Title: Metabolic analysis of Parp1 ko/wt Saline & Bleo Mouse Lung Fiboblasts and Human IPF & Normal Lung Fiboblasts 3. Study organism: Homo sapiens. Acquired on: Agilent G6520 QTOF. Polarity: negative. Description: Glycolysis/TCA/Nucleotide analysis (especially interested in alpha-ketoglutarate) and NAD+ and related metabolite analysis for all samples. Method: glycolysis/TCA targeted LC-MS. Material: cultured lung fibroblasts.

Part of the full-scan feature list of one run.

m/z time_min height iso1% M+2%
249.033 1.21 4.9e3 - -
955.971 1.29 3.2e5 19 32
119.035 1.29 2.0e5 - -
997.012 1.29 3.1e4 - -
120.038 1.34 1.5e4 - -
896.015 1.34 4.5e3 - -
996.010 1.35 1.5e5 - -
727.992 1.35 1.2e4 - -
998.014 1.35 6.2e3 - -
827.985 1.35 4.0e3 - -
855.976 1.50 9.4e3 - -
943.201 1.57 4.4e3 67 -
941.203 1.59 4.1e3 - -
867.185 1.60 8.7e3 - -
870.183 1.60 5.6e3 - -
572.479 1.65 1.0e4 38 42
437.287 1.67 5.6e3 35 21
373.049 1.67 4.5e3 - -
415.303 1.67 3.7e3 28 -
558.330 1.82 6.6e3 29 32
584.357 1.82 5.5e3 32 12
556.324 1.84 1.3e4 36 -
530.300 1.84 1.2e4 29 39
554.343 1.87 2.3e4 32 -
582.374 1.87 1.1e4 32 -
239.059 1.89 5.1e5 21 12
165.040 1.89 4.5e5 14 8
313.077 1.89 4.0e5 28 17
223.028 1.89 3.2e5 20 11
149.009 1.89 7.8e4 13 8
980.016 1.90 9.5e5 22 -
91.022 1.90 7.2e4 8 4
317.074 1.90 4.8e3 - -
300.042 1.90 3.5e3 - -
943.202 1.93 1.6e4 66 45
941.204 1.93 1.4e4 - -
942.204 1.93 1.3e4 - -
1017.221 1.93 9.6e3 70 54
1015.223 1.93 8.3e3 88 -
1091.239 1.95 5.8e3 68 47
838.559 1.95 5.2e3 - -
826.588 1.95 4.3e3 - -
1089.242 1.95 3.9e3 105 -
814.557 1.95 3.6e3 - -
892.605 1.97 5.6e3 56 -
816.573 1.98 4.6e4 51 -
840.573 1.98 3.5e4 51 51
804.587 1.98 5.0e3 - -
790.559 2.00 1.2e5 45 -
818.588 2.00 8.3e4 45 29
764.544 2.00 3.4e4 44 -
868.605 2.00 2.2e4 - -
844.603 2.00 2.1e4 - -
864.575 2.00 1.8e4 53 -
866.585 2.00 1.3e4 48 -
788.543 2.00 7.1e3 - -
848.605 2.00 5.0e3 - -
824.580 2.00 4.5e3 53 -
792.573 2.02 2.2e5 43 23
982.019 2.02 3.6e4 - -
846.619 2.02 1.5e4 51 -
880.020 2.02 1.1e4 - -
718.540 2.02 4.7e3 54 -
716.525 2.02 4.3e3 - -
894.614 2.02 3.8e3 52 -
703.551 2.03 6.3e4 - -
761.580 2.03 3.3e4 51 32
653.534 2.03 3.0e4 - -
679.533 2.03 2.1e4 - -
654.546 2.03 1.6e4 - -
627.515 2.03 1.5e4 - -
651.517 2.03 1.5e4 - -
675.516 2.03 1.5e4 44 -
778.569 2.03 1.0e4 45 29
776.568 2.03 9.2e3 53 -
677.527 2.03 8.7e3 - -
722.511 2.03 8.3e3 53 -
746.513 2.03 7.6e3 55 -
750.542 2.03 7.3e3 51 32
748.529 2.03 6.4e3 54 -
702.561 2.03 6.3e3 - -
727.553 2.03 6.3e3 - -
626.516 2.03 5.9e3 - -
1030.011 2.03 5.3e3 26 -
774.547 2.03 4.6e3 62 -
284.266 2.03 4.3e3 - -
725.533 2.03 4.2e3 - -
806.586 2.03 4.1e3 48 -
631.493 2.03 3.5e3 44 -
596.525 2.05 5.7e4 40 18
681.566 2.05 1.8e4 - -
871.686 2.05 1.6e4 54 40
701.535 2.05 1.2e4 - -
678.592 2.05 1.0e4 - -
628.526 2.05 7.5e3 - -
758.576 2.05 6.7e3 75 41
706.633 2.07 7.2e4 46 25
705.606 2.07 2.0e4 - -
610.540 2.07 1.6e4 - -
699.529 2.07 1.1e4 - -
